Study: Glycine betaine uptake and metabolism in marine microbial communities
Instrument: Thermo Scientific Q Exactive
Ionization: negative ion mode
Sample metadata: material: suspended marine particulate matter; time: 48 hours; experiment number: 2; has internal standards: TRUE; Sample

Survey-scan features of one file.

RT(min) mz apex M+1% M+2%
0.08 116.928 3.8e7 - -
0.08 61.987 1.1e7 - -
0.08 80.964 5.9e6 - -
0.08 83.024 4.1e6 - -
0.08 145.051 2.0e6 - -
0.08 68.013 1.9e6 - -
0.08 136.051 1.6e6 - -
0.08 131.035 1.5e6 - -
0.08 86.024 1.4e6 - -
0.08 122.035 1.4e6 - -
0.08 82.029 1.4e6 - -
0.08 94.992 1.4e6 - -
0.08 99.925 1.1e6 - -
0.08 98.024 8.2e5 - -
0.08 171.067 7.9e5 - -
0.08 157.051 7.8e5 - -
0.08 159.067 6.4e5 - -
0.12 85.998 6.1e6 - -
0.12 135.944 5.5e6 - -
0.12 137.940 2.2e6 - -
0.15 114.935 9.0e5 - -
0.17 60.982 8.0e5 - -
0.17 117.018 7.4e5 - -
0.18 60.008 4.0e6 - -
0.18 75.008 1.9e6 - -
0.18 61.001 1.4e6 - -
0.18 61.017 1.0e6 - -
0.20 212.075 1.1e8 10 4
0.20 156.012 7.2e6 - -
0.20 61.114 7.3e5 - -
0.22 60.870 7.1e5 - -
0.23 107.035 1.8e6 - -
0.23 60.983 1.4e6 - -
0.23 109.040 1.0e6 - -
0.34 60.992 6.9e8 1 -
0.34 283.265 1.1e6 - -
0.36 61.987 2.5e6 - -
0.38 106.040 1.4e7 - -
0.38 107.035 3.8e6 - -
0.38 83.024 3.0e6 - -
0.38 109.040 2.1e6 - -
0.38 132.056 1.9e6 - -
0.38 91.029 1.7e6 - -
0.38 82.040 1.6e6 - -
0.38 65.013 1.5e6 - -
0.38 145.051 1.2e6 - -
0.38 92.024 1.2e6 - -
0.38 120.056 8.8e5 - -
0.38 121.051 8.2e5 - -
0.38 136.051 8.2e5 - -
0.38 82.029 7.6e5 - -
0.38 86.024 7.5e5 - -
0.38 130.040 7.2e5 - -
0.38 163.062 6.9e5 - -
0.38 148.051 6.8e5 - -
0.38 81.045 6.6e5 - -
0.38 123.055 6.6e5 - -
0.38 157.051 6.6e5 - -
0.38 131.035 6.3e5 - -
0.38 171.067 6.3e5 - -
0.44 60.996 6.9e6 - -
0.47 61.000 1.3e6 - -
0.50 61.987 2.3e6 - -
0.50 60.870 7.2e5 - -
0.52 249.977 7.0e5 - -
0.55 106.040 5.0e6 - -
0.57 61.001 1.5e6 - -
0.74 107.035 1.8e6 - -
0.74 60.870 8.1e5 - -
0.74 145.051 8.0e5 - -
0.76 60.983 1.4e6 - -
0.89 106.040 6.5e6 - -
0.89 83.024 1.6e6 - -
0.89 109.040 1.3e6 - -
0.89 145.051 9.1e5 - -
0.89 91.029 7.1e5 - -
0.89 82.040 7.0e5 - -
0.89 65.013 6.9e5 - -
0.92 60.983 1.4e6 - -
0.95 132.056 7.6e5 - -
1.00 61.001 1.4e6 - -
1.08 60.870 7.5e5 - -
1.11 61.001 1.3e6 - -
1.14 132.056 1.0e6 - -
1.19 60.983 1.4e6 - -
1.22 60.870 7.5e5 - -
1.31 61.001 1.2e6 - -
1.44 106.040 5.3e6 - -
1.44 107.035 1.5e6 - -
1.44 109.040 1.1e6 - -
1.44 145.051 8.5e5 - -
1.44 91.029 7.2e5 - -
1.44 82.040 6.4e5 - -
1.46 60.983 1.5e6 - -
1.58 60.996 6.0e6 - -
1.71 106.040 4.6e6 - -
1.77 60.983 1.1e6 - -
1.83 61.001 1.0e6 - -
1.90 60.983 1.3e6 - -
2.01 61.987 2.2e6 - -
2.01 83.024 1.9e6 - -
2.01 109.040 1.3e6 - -
2.01 82.040 7.5e5 - -
2.01 82.029 6.9e5 - -
2.02 212.075 1.3e8 10 5
2.07 106.040 6.1e6 - -
2.07 107.035 1.6e6 - -
2.07 91.029 8.3e5 - -
2.07 65.013 7.3e5 - -
2.07 145.051 7.0e5 - -
2.08 116.928 3.4e6 - -
2.13 106.040 7.0e6 - -
2.13 109.040 1.1e6 - -
2.13 132.056 1.0e6 - -
2.15 60.983 1.2e6 - -
2.19 60.996 6.6e6 - -
2.19 157.123 4.4e6 9 -
2.21 61.987 2.3e6 - -
2.23 171.138 2.3e6 14 -
2.23 60.870 7.3e5 - -
2.27 91.029 7.9e5 - -
2.29 106.040 6.1e6 - -
2.29 107.035 1.3e6 - -
2.29 60.983 1.2e6 - -
2.29 82.040 7.5e5 - -
2.30 143.107 2.5e6 9 -
2.33 60.988 6.5e6 - -
2.33 61.001 1.5e6 - -
2.43 60.983 1.3e6 - -
2.47 129.091 1.2e6 9 -
2.58 145.051 6.7e5 - -
2.64 60.996 6.7e6 - -
2.67 115.075 6.7e6 5 -
2.67 74.990 7.4e5 - -
2.69 91.021 8.1e6 4 -
2.69 173.118 8.3e5 - -
2.69 131.070 7.9e5 - -
2.69 60.870 7.5e5 - -
2.70 106.040 5.0e6 6 -
2.70 107.035 1.4e6 - -
2.70 237.125 1.3e6 - -
2.70 132.056 1.1e6 - -
2.72 109.040 8.9e5 - -
2.74 61.001 1.4e6 - -
2.78 60.983 1.3e6 - -
2.94 124.990 8.2e5 - -
2.97 337.907 1.1e6 - -
2.99 114.935 7.1e5 - -
3.02 60.983 1.5e6 - -
3.04 60.988 7.2e6 - -
3.11 106.040 4.8e6 - -
3.13 132.056 8.3e5 - -
3.15 60.870 7.3e5 - -
3.29 60.870 8.4e5 - -
3.33 83.024 1.3e6 - -
3.37 116.928 2.8e6 - -
3.38 60.983 1.4e6 - -
3.38 61.115 8.5e5 - -
3.38 60.870 7.6e5 - -
3.41 61.001 1.3e6 - -
3.48 129.060 3.7e6 5 -
3.49 61.003 7.1e5 - -
3.51 60.983 1.3e6 - -
3.60 61.987 2.6e6 - -
3.63 60.983 1.3e6 - -
3.66 83.024 1.5e6 - -
3.66 61.001 1.4e6 - -
3.68 106.040 6.1e6 - -
3.68 107.035 2.0e6 - -
3.68 109.040 1.0e6 - -
3.68 132.056 1.0e6 - -
3.68 145.051 8.9e5 - -
3.68 91.029 6.5e5 - -
3.71 60.983 1.3e6 - -
3.93 60.870 7.3e5 - -
3.99 106.040 5.3e6 6 -
3.99 107.035 1.4e6 - -
3.99 132.056 1.1e6 - -
4.09 60.983 1.2e6 - -
4.10 60.870 9.2e5 - -
4.13 116.928 1.9e6 - -
4.13 94.980 6.8e5 - -
4.21 61.001 1.4e6 - -
4.23 115.026 3.3e6 5 -
4.23 114.019 1.8e6 - -
4.31 60.983 1.3e6 - -
4.35 61.017 6.9e5 - -
4.39 61.000 1.3e6 - -
4.40 61.987 2.1e6 - -
4.42 116.928 1.9e6 - -
4.42 60.983 1.2e6 - -
4.43 94.980 8.3e5 - -
4.48 60.983 1.3e6 - -
4.53 255.233 1.3e6 - -
4.56 126.904 1.5e6 - -
4.56 132.056 8.3e5 - -
4.59 61.987 4.1e6 - -
4.65 61.115 8.4e5 - -
4.65 60.870 8.3e5 - -
4.71 61.987 1.2e7 - -
4.76 60.983 1.3e6 - -
4.78 146.965 1.1e6 - -
4.81 60.870 7.6e5 - -
4.82 106.040 5.0e6 - -
4.82 107.035 1.5e6 - -
4.82 132.056 8.7e5 - -
4.84 61.002 1.2e6 - -
4.92 93.000 9.0e5 - -
4.93 60.870 8.1e5 - -
5.00 60.996 6.4e6 - -
5.00 60.983 1.3e6 - -
5.09 106.040 6.5e6 - -
5.09 107.035 1.6e6 - -
5.09 83.024 1.5e6 - -
5.09 109.040 1.2e6 - -
5.09 80.964 9.3e5 - -
5.09 82.040 7.4e5 - -
5.11 65.013 1.4e6 - -
5.11 61.001 1.2e6 - -
5.11 91.029 7.8e5 - -
5.12 60.983 1.3e6 - -
5.15 61.001 1.4e6 - -
5.20 106.040 5.3e6 - -
5.20 132.056 1.2e6 - -
5.31 116.928 1.7e6 - -
5.31 134.046 1.3e6 14 -
5.32 60.983 1.3e6 - -
5.35 60.988 6.9e6 - -
5.38 61.000 1.4e6 - -
5.43 106.040 1.6e7 5 -
5.43 107.035 4.9e6 - -
5.43 132.056 2.3e6 - -
5.43 109.040 1.7e6 - -
5.43 91.029 1.7e6 - -
5.43 145.051 1.6e6 - -
5.43 83.024 1.6e6 - -
5.43 131.035 1.5e6 - -
5.43 118.040 1.3e6 - -
5.43 130.040 1.2e6 - -
5.43 105.045 1.1e6 - -
5.43 121.051 1.1e6 - -
5.43 171.067 1.1e6 - -
5.43 157.051 1.0e6 - -
5.43 148.051 8.9e5 - -
5.43 92.024 8.6e5 - -
5.43 186.078 8.2e5 - -
5.43 159.067 7.5e5 - -
5.43 134.035 7.2e5 - -
5.43 82.040 7.1e5 - -
5.43 163.062 6.7e5 - -
5.45 60.870 9.5e5 - -
5.46 60.983 1.1e6 - -
5.48 136.040 4.2e6 6 -
5.57 179.087 2.6e6 - -
5.57 60.008 1.7e6 - -
5.57 61.001 1.2e6 - -
5.65 61.002 7.0e5 - -
5.75 60.983 1.4e6 - -
5.80 106.040 5.6e6 - -
5.80 82.040 6.9e5 - -
5.82 60.870 7.6e5 - -
5.86 60.988 6.7e6 - -
5.88 60.008 1.9e6 - -
5.91 94.980 4.4e6 15 -
6.02 60.984 1.3e6 - -
6.03 60.870 7.4e5 - -
6.09 61.001 1.3e6 - -
6.12 60.983 1.1e6 - -
6.29 61.001 1.3e6 - -
6.31 60.996 6.1e6 - -
6.35 60.983 1.2e6 - -
6.37 106.040 8.7e6 6 -
6.37 107.035 2.2e6 - -
6.37 132.056 1.4e6 - -
6.37 109.040 1.2e6 - -
6.37 145.051 8.8e5 - -
6.37 120.056 8.2e5 - -
6.37 130.040 7.5e5 - -
6.37 121.051 6.8e5 - -
6.38 60.870 6.6e5 - -
6.45 60.983 1.2e6 - -
6.48 61.001 1.1e6 - -
6.52 60.983 1.1e6 - -
6.54 61.987 2.0e6 - -
6.55 106.040 7.1e6 5 -
6.55 107.035 1.8e6 - -
6.55 83.024 1.4e6 - -
6.55 132.056 9.9e5 - -
6.55 91.029 9.0e5 - -
6.55 82.040 6.6e5 - -
6.58 60.870 6.9e5 - -
6.66 60.983 1.3e6 - -
6.77 60.983 1.4e6 - -
6.85 60.983 1.2e6 - -
6.87 166.054 9.1e5 - -
6.90 60.870 7.6e5 - -
6.91 61.115 8.1e5 - -
6.95 60.988 7.0e6 - -
6.95 61.987 2.5e6 - -
6.95 60.983 1.4e6 - -
6.95 116.928 1.4e6 - -
6.98 62.996 7.7e6 - -
7.00 106.040 6.1e6 - -
7.00 83.024 1.5e6 - -
7.00 107.035 1.4e6 - -
7.00 109.040 1.0e6 - -
7.00 132.056 9.6e5 - -
7.01 61.000 1.4e6 - -
7.06 60.983 1.4e6 - -
7.09 60.870 7.8e5 - -
7.13 106.040 2.9e6 - -
7.17 60.983 1.3e6 - -
7.19 60.996 6.5e6 - -
7.21 61.001 1.3e6 - -
7.29 61.001 1.2e6 - -
7.36 132.056 7.4e5 - -
7.36 60.870 7.3e5 - -
7.38 106.040 4.6e6 7 -
7.38 107.035 1.4e6 - -
7.38 109.040 1.0e6 - -
7.38 126.997 6.9e5 - -
7.40 124.990 5.3e6 - -
7.43 126.997 6.9e5 - -
7.44 60.983 1.2e6 - -
7.49 107.035 1.5e6 - -
7.49 109.040 1.3e6 - -
7.49 65.013 7.5e5 - -
7.49 145.051 7.4e5 - -
7.55 106.040 6.2e6 - -
7.55 107.035 1.8e6 - -
7.55 83.024 1.6e6 - -
7.55 109.040 1.3e6 - -
7.55 132.056 1.0e6 - -
7.55 145.051 9.6e5 - -
7.55 91.029 7.5e5 - -
7.55 82.040 6.3e5 - -
7.57 61.987 2.6e6 - -
7.61 60.983 7.7e5 - -
7.72 60.983 1.4e6 - -
7.77 106.040 4.2e6 - -
7.78 107.035 1.3e6 - -
7.78 145.051 7.7e5 - -
7.81 61.115 8.1e5 - -
7.81 60.870 7.4e5 - -
7.85 60.983 1.3e6 - -
7.88 60.008 2.8e6 - -
7.88 61.002 8.7e5 - -
7.89 60.996 6.4e6 - -
7.89 142.916 5.7e6 - -
7.89 182.825 3.5e6 - -
7.92 78.918 3.4e7 - -
7.92 180.827 1.9e6 - -
7.92 184.823 1.8e6 - -
7.92 61.996 9.9e5 - -
7.92 340.848 8.8e5 - -
7.95 80.916 4.1e7 - -
7.95 178.844 1.9e6 - -
7.95 61.001 1.4e6 - -
7.95 60.983 7.5e5 - -
7.97 140.918 5.3e6 - -
7.97 204.009 6.4e5 - -
7.98 180.842 1.9e6 - -
7.98 184.086 8.4e5 - -
8.15 60.983 1.2e6 - -
8.15 60.870 7.6e5 - -
8.21 248.974 5.0e7 - -
8.21 303.682 2.0e6 - -
8.21 107.035 1.4e6 - -
8.21 305.680 1.0e6 - -
8.24 60.870 8.0e5 - -
8.25 61.000 1.4e6 - -
8.27 60.983 1.3e6 - -
8.29 106.040 4.5e6 - -
8.29 109.040 9.4e5 - -
8.33 132.056 1.0e6 - -
8.33 145.051 8.5e5 - -
8.40 60.988 6.8e6 - -
8.53 60.996 5.8e6 - -
8.53 60.870 7.5e5 - -
8.56 61.001 1.5e6 - -
8.56 107.035 1.0e6 - -
8.56 83.024 1.0e6 - -
8.57 60.988 7.1e6 - -
8.61 337.907 6.9e5 - -
8.62 60.983 1.3e6 - -
8.67 60.983 1.1e6 - -
8.69 61.001 9.2e5 - -
8.69 150.041 6.9e5 - -
8.73 153.039 1.2e6 - -
8.73 60.870 7.6e5 - -
8.75 60.983 1.3e6 - -
8.77 60.996 6.5e6 - -
8.77 106.040 4.2e6 - -
8.77 107.035 1.3e6 - -
8.77 109.040 1.1e6 - -
8.77 83.024 9.2e5 - -
8.77 145.051 7.1e5 - -
8.83 132.056 1.0e6 - -
8.83 91.029 6.7e5 - -
8.84 169.833 9.9e5 - -
